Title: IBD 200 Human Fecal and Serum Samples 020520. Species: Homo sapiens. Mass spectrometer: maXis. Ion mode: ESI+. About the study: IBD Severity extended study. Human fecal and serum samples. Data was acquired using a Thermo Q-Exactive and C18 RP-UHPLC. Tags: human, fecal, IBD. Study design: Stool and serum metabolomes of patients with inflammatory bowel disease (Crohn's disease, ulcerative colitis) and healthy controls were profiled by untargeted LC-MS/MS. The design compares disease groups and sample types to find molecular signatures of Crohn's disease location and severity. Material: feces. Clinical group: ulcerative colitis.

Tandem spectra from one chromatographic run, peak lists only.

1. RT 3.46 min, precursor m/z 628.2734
122.071 999
123.075 117
237.058 183
447.169 193
448.170 68
461.189 212
462.190 67
463.182 60
499.167 64
543.005 65
609.237 224
622.049 81
625.028 198
625.274 62

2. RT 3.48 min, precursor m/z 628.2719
122.071 999
237.055 104
258.980 57
263.073 57
447.166 250
448.167 68
461.182 212
462.188 63
609.232 96
610.238 104
611.261 78
625.023 53
625.277 118
626.277 59

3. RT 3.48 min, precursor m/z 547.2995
89.060 400
131.071 77
133.086 999
136.075 350
177.112 296
219.119 59
221.139 110
222.144 72
233.092 64
244.157 77
251.106 54
279.098 131
283.169 54
380.141 63
397.239 55
455.306 53
471.235 58

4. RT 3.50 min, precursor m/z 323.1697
60.047 30
93.069 27
96.081 92
124.075 274
136.075 774
137.076 37
138.079 27
164.070 999
165.072 91
182.083 97
187.008 25
205.019 61
215.116 31
220.088 44
221.098 33
223.026 26

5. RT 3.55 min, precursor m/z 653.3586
129.103 999
425.533 983

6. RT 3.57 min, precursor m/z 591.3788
87.044 115
89.059 815
131.070 66
133.085 999
134.088 115
177.112 282
197.029 54
221.133 52
342.155 57

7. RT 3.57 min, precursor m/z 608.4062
87.044 39
89.059 836
117.092 42
129.103 40
133.085 999
135.094 51
177.112 254
221.139 57
265.163 64
591.362 143
592.349 40

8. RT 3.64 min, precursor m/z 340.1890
67.014 311
86.096 382
89.060 494
337.676 999

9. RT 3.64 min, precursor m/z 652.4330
89.059 570
131.070 81
133.086 999
134.088 55
175.095 78
177.112 383
178.113 56
221.135 206
265.163 103
309.192 87
353.217 47
486.677 46
547.327 49
622.035 50
635.388 108
636.387 69

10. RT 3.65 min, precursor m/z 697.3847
138.093 792
215.145 999

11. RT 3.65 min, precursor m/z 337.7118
120.081 484
133.086 999
177.096 716
180.064 509
196.082 792
205.087 452
233.074 609
271.130 377
277.099 396
315.159 992

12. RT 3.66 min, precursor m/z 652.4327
89.060 744
133.085 999
177.111 295
178.112 104
353.214 110
635.399 127

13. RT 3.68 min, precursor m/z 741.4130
120.078 999
399.078 907

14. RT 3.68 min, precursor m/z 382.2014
96.077 654
120.080 999
252.132 563
350.170 699
379.684 790

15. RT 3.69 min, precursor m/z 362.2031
89.060 999
122.067 367
221.134 379
256.098 343
279.102 403
337.672 391
359.689 524
360.179 704
360.225 536

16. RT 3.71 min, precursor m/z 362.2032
86.097 397
89.056 448
145.096 363
199.091 329
359.684 999
360.221 409

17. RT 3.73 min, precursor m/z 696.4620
89.058 932
133.084 999
219.123 230
321.013 249
492.085 215
547.320 290
608.306 264

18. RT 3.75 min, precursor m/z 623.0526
289.946 63
331.955 67
351.961 65
393.971 178
413.976 130
415.974 121
455.987 171
457.986 57
475.993 192
477.989 396
478.987 46
540.006 999
541.007 113
558.017 329

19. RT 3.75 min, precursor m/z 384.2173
89.060 706
100.054 302
129.053 273
133.086 999
134.089 294
147.115 353
177.109 277
188.106 315
209.077 357
233.084 273
381.192 248
381.713 239
382.190 458

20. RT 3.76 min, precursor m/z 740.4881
89.059 767
131.068 182
133.084 999
177.112 896
219.120 206
221.133 156
404.123 147
660.225 129
723.438 289
724.439 230

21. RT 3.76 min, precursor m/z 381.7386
89.059 999
122.067 280
133.085 754
166.085 311
177.111 714
226.045 280
240.108 258
251.095 294
260.115 272
293.173 272
317.127 307
319.122 294
321.115 351
355.931 263
379.167 263

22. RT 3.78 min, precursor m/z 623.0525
289.941 65
291.937 47
331.953 55
351.961 60
393.970 160
413.976 106
415.973 94
455.990 143
457.985 62
475.994 200
477.990 330
478.990 44
540.006 999
541.010 93
558.014 276

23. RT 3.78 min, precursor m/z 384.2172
89.060 951
133.084 890
150.095 768
181.022 926
263.128 719
381.196 999

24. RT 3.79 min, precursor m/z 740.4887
89.056 253
133.088 999
148.094 249
177.108 432
221.137 249
263.133 257
308.135 279

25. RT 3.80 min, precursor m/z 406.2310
67.015 154
89.059 867
122.063 166
133.087 241
147.084 136
166.091 310
177.112 377
229.040 144
240.114 124
262.124 130
306.160 152
321.209 122
403.177 138
403.708 999
404.211 294
404.707 231

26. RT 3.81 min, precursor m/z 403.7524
73.031 185
87.046 240
89.061 999
133.085 684
144.077 564
166.090 268
177.112 719
221.136 213

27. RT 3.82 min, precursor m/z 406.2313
124.078 259
133.085 999
152.060 300
169.134 282
273.159 540
284.134 318
403.711 768
404.211 391

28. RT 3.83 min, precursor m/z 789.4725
133.086 999
212.103 911
429.008 733
785.397 911

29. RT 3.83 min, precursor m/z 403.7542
89.060 999
133.087 540
177.110 554
180.106 431
206.998 431
250.084 424

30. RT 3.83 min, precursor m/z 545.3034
133.085 609
136.079 536
188.073 999
231.102 790
283.168 590
335.144 554
358.074 554
542.263 563
543.275 681
